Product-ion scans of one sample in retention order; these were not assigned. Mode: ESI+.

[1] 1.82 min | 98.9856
ProductMz | int
98.9847 | 1000
81.9599 | 46
80.9301 | 125

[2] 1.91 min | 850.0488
ProductMz | int
850.0563 | 131
810.0038 | 64
809.0024 | 400
808.0009 | 1000
695.9821 | 59
675.9742 | 111
614.5658 | 81
613.8528 | 68
563.9749 | 84
543.3667 | 100
471.9623 | 87
451.9585 | 96
319.9539 | 62
317.9357 | 56
297.9286 | 55
287.9991 | 62
273.9102 | 64
248.9285 | 73
238.8839 | 68
234.9610 | 78
228.9112 | 73
227.9253 | 135
212.9104 | 82
207.9509 | 52
182.9778 | 64
175.9881 | 128
164.9570 | 81
158.9480 | 61

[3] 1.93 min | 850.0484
ProductMz | int
850.0425 | 315
810.0107 | 61
808.9905 | 179
807.9976 | 1000
718.9199 | 41
675.9846 | 122
639.8864 | 41
635.9526 | 48
482.3359 | 53
440.9800 | 50
423.1963 | 45
357.9476 | 48
327.9240 | 43
317.9419 | 41
299.9296 | 133
274.9380 | 43
236.9570 | 44
233.8912 | 53
227.9283 | 69
211.9395 | 41
186.0413 | 59
164.9386 | 41

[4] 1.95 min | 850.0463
ProductMz | int
850.0551 | 159
809.0088 | 167
807.9963 | 1000
693.7516 | 53
675.9916 | 71
559.8452 | 43
523.3549 | 41
404.8564 | 41
359.0229 | 45
319.9323 | 61
246.9231 | 66
236.9610 | 53
227.9295 | 61
183.9567 | 47

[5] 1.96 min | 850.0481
ProductMz | int
810.0383 | 53
809.9850 | 54
809.0031 | 242
807.9974 | 1000
807.9146 | 70
675.9796 | 143
671.8930 | 59
655.9698 | 90
645.6964 | 41
584.0015 | 48
563.9837 | 45
471.9607 | 52
441.9911 | 48
430.9528 | 49
245.9370 | 131
235.9726 | 76
234.9634 | 66
227.9267 | 59
216.9596 | 41
167.9385 | 45
155.0659 | 44

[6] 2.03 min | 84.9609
ProductMz | int
85.0936 | 43
85.0303 | 116
84.9604 | 1000
84.0814 | 101
84.0446 | 119

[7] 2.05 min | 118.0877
ProductMz | int
118.0867 | 1000
100.0493 | 41
94.9932 | 57
90.9501 | 27
80.9442 | 29

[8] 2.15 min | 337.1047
ProductMz | int
337.1082 | 1000
307.0821 | 77
275.1686 | 114
267.0291 | 139
263.9646 | 106
258.7530 | 135
244.8893 | 70
239.1319 | 99
239.0582 | 128
226.9383 | 121
220.9665 | 139
211.8669 | 125
206.0348 | 88
170.9120 | 117
142.0312 | 117

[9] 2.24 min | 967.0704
ProductMz | int
923.0011 | 403
922.0123 | 1000
899.5198 | 95
871.6970 | 110
842.1351 | 152
779.1700 | 148
701.7795 | 125
677.9579 | 103
676.0098 | 103
675.6525 | 84
644.0059 | 103
599.7102 | 125
588.3289 | 114
584.0211 | 209
582.8136 | 91
567.7682 | 99
566.1652 | 152
550.9292 | 84
521.8422 | 110
448.7747 | 99
359.1755 | 171
355.9529 | 171
342.9174 | 84
320.9093 | 114
288.9314 | 95
274.7919 | 125
248.9189 | 110
229.9207 | 103

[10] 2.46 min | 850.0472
ProductMz | int
850.0377 | 136
809.0023 | 169
808.0009 | 1000
675.9950 | 88
666.6616 | 41
543.9574 | 62
506.9302 | 67
450.7223 | 42
409.9543 | 43
367.9893 | 42
359.9575 | 68
247.9367 | 62
235.9672 | 50
175.9853 | 41

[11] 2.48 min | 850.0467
ProductMz | int
850.0517 | 136
809.0015 | 148
808.0000 | 1000
676.1191 | 42
675.9901 | 68
655.7849 | 42
608.8850 | 46
500.9941 | 49
369.9725 | 43
367.3999 | 41
320.9160 | 45
274.9797 | 56
248.9198 | 63
245.9359 | 129
236.9642 | 88
227.9235 | 62
207.9172 | 54
180.9753 | 51
175.0692 | 46

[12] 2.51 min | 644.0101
ProductMz | int
644.0095 | 1000
599.8003 | 37
561.8438 | 56
526.2088 | 98
518.8731 | 63
517.3842 | 124
512.8482 | 40
511.4672 | 72
484.3623 | 79
484.1976 | 72
462.8549 | 37
459.1443 | 61
450.9942 | 61
445.8061 | 86
426.7880 | 63
379.4419 | 79
362.8785 | 54
360.3107 | 79
359.8403 | 72
341.8156 | 44
340.8774 | 79
313.1985 | 82
140.9977 | 49

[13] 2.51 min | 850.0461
ProductMz | int
809.0170 | 103
808.0019 | 1000
769.1237 | 66
675.9949 | 77
643.8115 | 56
563.9667 | 75
543.9498 | 75
527.9885 | 63
454.7160 | 55
452.9611 | 74
451.9764 | 59
449.9502 | 55
441.0142 | 53
383.9487 | 91
328.9666 | 64
318.9290 | 83
309.9676 | 55
299.9147 | 80
275.9312 | 77
262.0188 | 63
254.9678 | 53
247.9190 | 53
245.9315 | 74
243.9382 | 59
227.9279 | 164
226.9160 | 117
175.9905 | 69
114.9859 | 64

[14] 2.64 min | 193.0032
ProductMz | int
192.9999 | 1000
187.9773 | 108
183.0012 | 84
181.9518 | 140
176.9840 | 92
174.9915 | 740
165.0067 | 616
157.0132 | 228
153.0164 | 128
148.9765 | 340
146.9878 | 172
146.9414 | 132
145.9668 | 120
138.0701 | 296
130.9607 | 152
128.9838 | 308
119.0009 | 136
100.9927 | 108
87.0454 | 156
85.0372 | 52
84.9613 | 440

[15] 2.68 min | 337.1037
ProductMz | int
337.1057 | 1000
335.2278 | 170
319.1703 | 42
314.8950 | 100
311.2051 | 127
279.1191 | 104
272.8520 | 81
250.9981 | 108
248.8606 | 93
226.8522 | 93
222.7956 | 100
186.9863 | 139
170.9226 | 89
149.0161 | 85
143.0016 | 96
132.9881 | 93
128.9899 | 147

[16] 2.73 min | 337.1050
ProductMz | int
337.1034 | 1000
297.9994 | 129
297.8971 | 142
287.2353 | 68
253.9796 | 120
204.9153 | 58
198.9100 | 61
196.8635 | 113
167.9189 | 68
164.9824 | 110
153.0132 | 120
125.9831 | 65
121.1022 | 100

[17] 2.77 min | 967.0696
ProductMz | int
923.0114 | 264
922.0098 | 1000
855.0734 | 141
829.8180 | 156
825.9374 | 118
806.6129 | 127
806.2706 | 198
754.6965 | 109
744.2729 | 245
736.6895 | 104
733.6902 | 189
704.7867 | 146
694.9467 | 99
685.3401 | 151
680.0486 | 104
677.2397 | 175
675.9812 | 226
657.9880 | 179
560.6641 | 160
519.7193 | 184
486.0342 | 160
466.7725 | 118
456.9347 | 109
431.8998 | 160
428.4646 | 113
397.1809 | 189
302.8479 | 94
248.9178 | 123

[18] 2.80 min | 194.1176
ProductMz | int
194.1171 | 1000
183.0170 | 171
177.9553 | 51
177.1138 | 145
175.9885 | 64
174.9962 | 123
170.9747 | 37
169.9635 | 44
165.0033 | 139
156.9700 | 46
155.9579 | 57
154.9684 | 48
152.9629 | 117
151.9477 | 123
148.9797 | 145
147.0966 | 57
146.9982 | 73
136.9208 | 42
135.0445 | 121
134.0659 | 37
133.9404 | 42
128.9859 | 103
118.9438 | 50
109.9531 | 44
107.9612 | 35
107.0561 | 77
101.9433 | 42
100.9935 | 75

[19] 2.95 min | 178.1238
ProductMz | int
178.1237 | 1000
172.9481 | 58
166.1110 | 20
159.9516 | 74
158.9225 | 32
156.0039 | 85
150.0232 | 91
149.0127 | 108
147.9646 | 46
132.0098 | 80
131.0020 | 50
128.9519 | 98
120.0590 | 59
119.0509 | 70
91.0567 | 56
84.9609 | 122

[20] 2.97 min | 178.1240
ProductMz | int
178.1226 | 1000
172.0187 | 80
168.0279 | 65
166.0495 | 71
160.9636 | 59
159.9673 | 84
158.9689 | 69
153.0712 | 50
149.0126 | 128
147.0363 | 77
137.0165 | 84
136.9297 | 63
136.0105 | 65
132.0443 | 71
132.0059 | 73
131.0038 | 262
130.9511 | 67
128.9513 | 63
125.0591 | 50
120.9787 | 54
119.0495 | 149
118.9210 | 73
113.0253 | 54
112.0367 | 61
104.0401 | 77
85.9650 | 65
84.9539 | 54
83.0867 | 90

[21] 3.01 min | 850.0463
ProductMz | int
850.0455 | 246
809.0181 | 128
808.1011 | 48
807.9973 | 1000
807.2216 | 55
693.9985 | 57
675.9718 | 73
658.7843 | 49
635.9559 | 51
568.2361 | 55
504.0999 | 67
480.3435 | 73
461.9960 | 47
431.9427 | 54
368.9760 | 61
359.9498 | 51
316.8697 | 48
299.9199 | 80
297.9280 | 54
292.1295 | 48
248.9148 | 54
247.9295 | 47
245.9357 | 52
238.9579 | 68
229.9309 | 73
214.9579 | 49
184.9669 | 55
171.0036 | 64

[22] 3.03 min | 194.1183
ProductMz | int
194.1167 | 1000
189.1167 | 100
184.0742 | 38
183.9829 | 49
171.9308 | 55
170.9650 | 43
164.9849 | 85
155.0063 | 85
152.9811 | 40
139.0648 | 72
138.9935 | 57
135.0444 | 202
130.0494 | 91
118.9414 | 66
109.9604 | 96
84.9593 | 70

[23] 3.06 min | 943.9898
ProductMz | int
943.9827 | 1000
922.0029 | 94
842.7902 | 90
836.8135 | 123
819.7632 | 71
787.6553 | 90
764.6580 | 71
755.8217 | 129
752.7565 | 94
746.7278 | 90
697.9120 | 94
673.8898 | 158
665.9762 | 132
649.1261 | 103
648.8881 | 65
611.8287 | 103
610.9768 | 65
580.3586 | 110
576.7944 | 129
547.5710 | 110
481.7198 | 110
464.8579 | 84
448.8375 | 65
380.9637 | 103
364.3915 | 119
324.1450 | 90
314.1187 | 87
192.0958 | 97

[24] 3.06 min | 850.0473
ProductMz | int
809.0122 | 113
808.0000 | 1000
675.9777 | 61
614.7898 | 45
609.4921 | 45
584.9668 | 52
575.2970 | 47
555.3422 | 43
487.7674 | 47
469.9039 | 42
326.0695 | 48
247.0114 | 48
245.9354 | 69
236.9797 | 46
227.9270 | 96
225.9299 | 69
173.9989 | 48
164.9576 | 58

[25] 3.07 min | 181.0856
ProductMz | int
181.0845 | 1000
172.9932 | 95
164.9743 | 102
163.0217 | 151
159.9734 | 326
157.9788 | 99
157.0384 | 64
156.9843 | 106
152.9494 | 50
141.9601 | 161
140.9515 | 90
139.0064 | 40
138.9746 | 99
131.9752 | 54
123.9661 | 66
123.0427 | 137
113.9646 | 203
112.9703 | 57
112.9587 | 57
107.0195 | 78
84.9603 | 142

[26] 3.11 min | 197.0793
ProductMz | int
197.0780 | 1000
195.0236 | 97
190.9646 | 161
175.9995 | 137
174.9891 | 347
172.9501 | 258
170.9633 | 286
169.0050 | 97
163.0085 | 153
158.0080 | 137
156.9685 | 238
152.0024 | 121
149.9526 | 145
136.0609 | 121
134.0755 | 161
133.9687 | 173
125.9646 | 133
123.0447 | 407
118.9207 | 109
115.9621 | 141
106.9911 | 60
100.9925 | 157
95.0898 | 129
92.0863 | 194
86.0590 | 52
83.0108 | 399

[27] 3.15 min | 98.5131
ProductMz | int
96.0102 | 559
87.0594 | 129
87.0059 | 1000
80.9769 | 473
77.9991 | 376

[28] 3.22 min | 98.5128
ProductMz | int
96.0100 | 1000
88.0224 | 213
87.0063 | 421
86.0085 | 166
82.0152 | 166

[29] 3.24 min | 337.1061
ProductMz | int
337.1047 | 1000
335.1800 | 58
315.0367 | 84
311.0925 | 86
308.9141 | 50
306.0039 | 73
290.0278 | 62
268.1009 | 114
263.0474 | 75
258.9306 | 82
249.0332 | 54
248.9488 | 52
237.1111 | 52
230.9615 | 78
228.9781 | 88
221.0343 | 73
217.0214 | 75
216.9781 | 73
197.0236 | 45
182.1929 | 69
181.0849 | 188
179.0406 | 78
158.9952 | 67
139.0465 | 82
128.1239 | 58
124.0503 | 82
98.9834 | 65
80.9367 | 43

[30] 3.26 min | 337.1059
ProductMz | int
337.1066 | 1000
328.1129 | 66
320.1416 | 83
313.2021 | 78
311.9814 | 76
294.9716 | 94
285.9952 | 109
275.9964 | 57
272.0015 | 118
270.9988 | 113
259.9577 | 61
243.9456 | 90
231.9658 | 57
213.1130 | 99
200.8606 | 151
195.1007 | 97
187.1175 | 59
182.8409 | 61
182.0833 | 78
181.0874 | 177
176.9740 | 83
173.8534 | 57
170.0698 | 76
168.0718 | 87
161.0887 | 149
130.0521 | 73
101.0551 | 87
79.0581 | 68

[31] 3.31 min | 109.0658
ProductMz | int
109.0652 | 133
105.0174 | 111
100.0314 | 83
97.9216 | 72
97.0125 | 78
97.0004 | 85
96.0098 | 671
89.9562 | 118
87.0048 | 1000
86.0069 | 102
82.9961 | 41
82.0146 | 96
81.0693 | 74
80.9426 | 74
78.0017 | 142

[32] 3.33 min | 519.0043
ProductMz | int
507.4962 | 1000
498.4953 | 433
472.9422 | 154
472.5189 | 118
472.0144 | 118
452.9532 | 115
451.4901 | 207
444.4069 | 108
442.4920 | 161
429.0528 | 125
424.8643 | 151
416.8354 | 134
398.9022 | 118
398.4798 | 131
393.2945 | 105
375.0995 | 108
354.9461 | 98
344.8278 | 134
341.9343 | 108
339.0357 | 118
335.8593 | 102
314.3886 | 125
303.9923 | 115
300.8879 | 131
292.9899 | 115
280.9567 | 108
238.9512 | 154
209.0849 | 148

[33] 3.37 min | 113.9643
ProductMz | int
113.9655 | 1000
112.0470 | 183
110.9744 | 69
101.0117 | 49
100.9440 | 118
97.0314 | 138
91.0607 | 142
90.9470 | 134
86.0611 | 167

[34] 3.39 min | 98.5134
ProductMz | int
97.0099 | 123
96.0103 | 416
87.0048 | 1000

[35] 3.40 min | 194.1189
ProductMz | int
194.1153 | 1000
189.0347 | 250
185.0161 | 212
183.0151 | 136
176.0487 | 258
170.9674 | 439
169.9668 | 227
167.0437 | 205
164.9838 | 159
157.0831 | 144
153.0664 | 311
151.9453 | 220
135.0439 | 318
124.9662 | 250
115.0134 | 326
109.9633 | 189
107.0689 | 242
102.9460 | 174
101.9661 | 144
95.0860 | 197

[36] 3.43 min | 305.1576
ProductMz | int
305.1562 | 1000
294.1826 | 69
287.2161 | 76
275.0804 | 72
274.0151 | 63
239.0441 | 59
237.9820 | 103
236.9362 | 69
232.0533 | 53
231.8755 | 61
231.0445 | 55
218.9081 | 91
209.8775 | 55
204.8010 | 65
202.9745 | 84
201.1653 | 78
193.1268 | 69
187.0431 | 46
178.9482 | 48
173.8643 | 76
172.0379 | 84
170.9832 | 61
167.9571 | 97
148.0655 | 91
147.0107 | 76
119.0904 | 74
118.9528 | 63
84.0349 | 59

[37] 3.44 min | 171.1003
ProductMz | int
171.0992 | 1000
167.9832 | 174
165.0062 | 53
160.0535 | 154
158.8928 | 97
146.9995 | 97
136.0686 | 110
131.9962 | 194
130.0103 | 161
129.9804 | 110
125.9892 | 157
112.0540 | 120
100.9921 | 80
97.0648 | 161
88.9566 | 94
77.0167 | 171
76.9318 | 117

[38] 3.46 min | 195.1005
ProductMz | int
195.0997 | 1000
180.1096 | 56
177.9606 | 49
177.0311 | 46
171.9647 | 60
167.0427 | 67
154.9396 | 24
154.8947 | 60
154.1009 | 91
149.0092 | 58
138.0732 | 51
135.0443 | 86
134.8928 | 38
123.1611 | 24
123.0128 | 36
117.0374 | 71
90.0630 | 29
89.0608 | 66

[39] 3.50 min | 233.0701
ProductMz | int
233.0695 | 673
227.9312 | 129
223.0881 | 416
221.1057 | 92
221.0489 | 158
209.0697 | 106
206.0750 | 198
205.0755 | 1000
191.0259 | 99
187.0581 | 92
187.0265 | 69
185.0788 | 132
175.0754 | 99
172.1073 | 96
168.1159 | 89
165.0100 | 119
164.9856 | 89
162.9769 | 125
161.0563 | 83
151.9777 | 92
147.0331 | 261
134.0434 | 135
131.0051 | 158
129.0222 | 119
115.0062 | 125

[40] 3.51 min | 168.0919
ProductMz | int
168.0918 | 245
162.0074 | 151
160.0367 | 72
157.0190 | 44
151.0739 | 107
146.9906 | 74
143.9887 | 95
142.9994 | 55
142.0945 | 47
141.0934 | 52
140.9499 | 58
139.0754 | 64
129.0269 | 59
127.0766 | 46
125.9882 | 273
123.0794 | 47
121.0548 | 71
109.0639 | 189
98.9762 | 62
84.9604 | 1000

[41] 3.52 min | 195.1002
ProductMz | int
195.0987 | 1000
190.0170 | 87
186.8774 | 82
185.0070 | 43
184.0937 | 70
172.9731 | 101
170.9673 | 55
167.0193 | 214
153.9476 | 31
147.9767 | 92
145.0168 | 63
139.0007 | 147
138.0649 | 46
136.0461 | 190
135.0442 | 142
134.9865 | 89
131.9099 | 152
107.0475 | 82
98.9766 | 82

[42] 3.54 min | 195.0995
ProductMz | int
195.1012 | 1000
189.1322 | 59
185.0743 | 101
177.0056 | 79
176.0772 | 51
171.9553 | 44
170.9443 | 64
162.9047 | 64
160.8969 | 71
157.0596 | 64
155.0663 | 64
153.0483 | 68
152.0070 | 48
149.0107 | 38
135.0403 | 68
132.0418 | 64
131.9513 | 49
125.0231 | 51
123.0466 | 59
118.9417 | 125
116.9499 | 81
109.9601 | 40
108.9624 | 68
103.0423 | 62
89.0627 | 24

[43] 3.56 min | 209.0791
ProductMz | int
209.0815 | 1000
203.0024 | 140
196.0931 | 166
191.0665 | 122
186.9072 | 114
184.9898 | 148
184.9643 | 83
165.0527 | 135
150.9986 | 65
143.9979 | 262
132.0580 | 92
130.9985 | 210
123.0371 | 52
111.0437 | 162
99.0447 | 135
84.9631 | 214

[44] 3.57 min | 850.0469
ProductMz | int
850.0378 | 161
809.0024 | 172
807.9996 | 1000
773.8677 | 91
708.4939 | 83
682.5605 | 91
675.9713 | 133
643.9903 | 72
593.4566 | 57
544.9590 | 65
524.9540 | 70
521.1656 | 81
520.0244 | 68
482.8346 | 72
456.9517 | 57
405.7453 | 65
370.9068 | 59
317.9329 | 72
300.9175 | 60
248.9279 | 57
236.9655 | 85
228.9112 | 60
205.9617 | 59
182.9723 | 60
175.9882 | 98
171.1041 | 63
153.0011 | 57
139.0123 | 60

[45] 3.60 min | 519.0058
ProductMz | int
516.5209 | 266
510.9861 | 203
507.4940 | 1000
498.4970 | 332
472.0332 | 203
457.4263 | 145
444.8322 | 141
429.9329 | 158
421.9827 | 145
412.9536 | 137
400.8760 | 133
355.0760 | 174
346.9316 | 174
338.9943 | 145
319.9326 | 183
306.8752 | 133
296.9297 | 170
287.9359 | 162
286.9919 | 170
268.8870 | 178
259.0464 | 137
252.0004 | 137
251.8668 | 158
228.9031 | 133
219.9383 | 137
212.9972 | 166
208.8548 | 137
179.0858 | 174

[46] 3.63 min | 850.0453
ProductMz | int
850.0468 | 164
808.9952 | 242
808.0022 | 1000
807.9312 | 70
807.6172 | 53
790.9572 | 52
699.8813 | 60
695.9750 | 49
681.0266 | 48
676.0094 | 48
675.8084 | 78
670.9813 | 65
563.9741 | 70
523.0063 | 53
469.7906 | 60
431.9424 | 51
314.8117 | 68
300.8319 | 63
299.9298 | 65
293.9905 | 47
289.9557 | 47
247.9281 | 110
243.9398 | 49
226.1169 | 53
175.9897 | 96
165.9416 | 60
155.9809 | 83
83.0214 | 61

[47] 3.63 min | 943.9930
ProductMz | int
943.9962 | 1000
833.9109 | 143
769.9693 | 134
752.3560 | 174
719.0050 | 134
703.2779 | 259
661.1834 | 156
654.4542 | 143
649.3910 | 201
602.3303 | 138
573.4024 | 214
519.6926 | 161
518.8423 | 143
517.3768 | 170
516.7968 | 179
499.4192 | 174
462.9641 | 121
461.7758 | 165
459.0188 | 138
421.8795 | 147
401.4451 | 130
388.2052 | 138
376.7731 | 161
356.8504 | 165
339.9182 | 179
330.8376 | 201
280.0935 | 143
206.9115 | 179

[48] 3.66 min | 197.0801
ProductMz | int
197.0780 | 1000
189.0486 | 92
182.0594 | 89
179.1464 | 92
175.0265 | 121
173.9897 | 85
172.9988 | 125
170.9254 | 92
163.0739 | 98
160.1095 | 75
158.9395 | 125
156.9803 | 72
152.0773 | 105
144.9664 | 125
139.0753 | 223
137.0556 | 121
135.1122 | 108
133.9720 | 98
131.0020 | 85
125.0254 | 79
123.0789 | 157
123.0388 | 111
84.9608 | 252

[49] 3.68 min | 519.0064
ProductMz | int
516.5052 | 281
507.5026 | 541
498.9922 | 344
498.4932 | 1000
461.8449 | 144
460.4982 | 130
459.0949 | 116
456.9509 | 144
451.4894 | 133
442.4876 | 193
441.4895 | 123
440.4729 | 232
432.7737 | 189
417.4514 | 119
403.9395 | 203
397.4243 | 126
371.0134 | 172
346.3827 | 126
333.8301 | 109
301.7928 | 123
301.1272 | 109
258.9829 | 112
248.9140 | 105
187.9515 | 186
179.0188 | 161
151.0538 | 161
150.9741 | 133
140.0123 | 151

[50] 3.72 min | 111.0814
ProductMz | int
111.0819 | 434
107.0235 | 79
101.0587 | 97
99.9474 | 81
99.0147 | 163
97.0321 | 206
97.0126 | 269
96.0111 | 310
89.0988 | 100
89.0123 | 70
88.9525 | 97
88.0240 | 267
88.0028 | 174
87.0049 | 1000
82.9974 | 111
79.0197 | 77
77.9986 | 165

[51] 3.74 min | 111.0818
ProductMz | int
111.0815 | 837
109.0189 | 51
99.9509 | 107
99.0202 | 180
98.9421 | 110
97.0274 | 309
97.0110 | 278
96.0094 | 1000
87.0049 | 1000
84.9607 | 96
81.9385 | 84
80.0165 | 101
77.9975 | 107

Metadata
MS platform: maXis 4G
Run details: run type: blank
Project: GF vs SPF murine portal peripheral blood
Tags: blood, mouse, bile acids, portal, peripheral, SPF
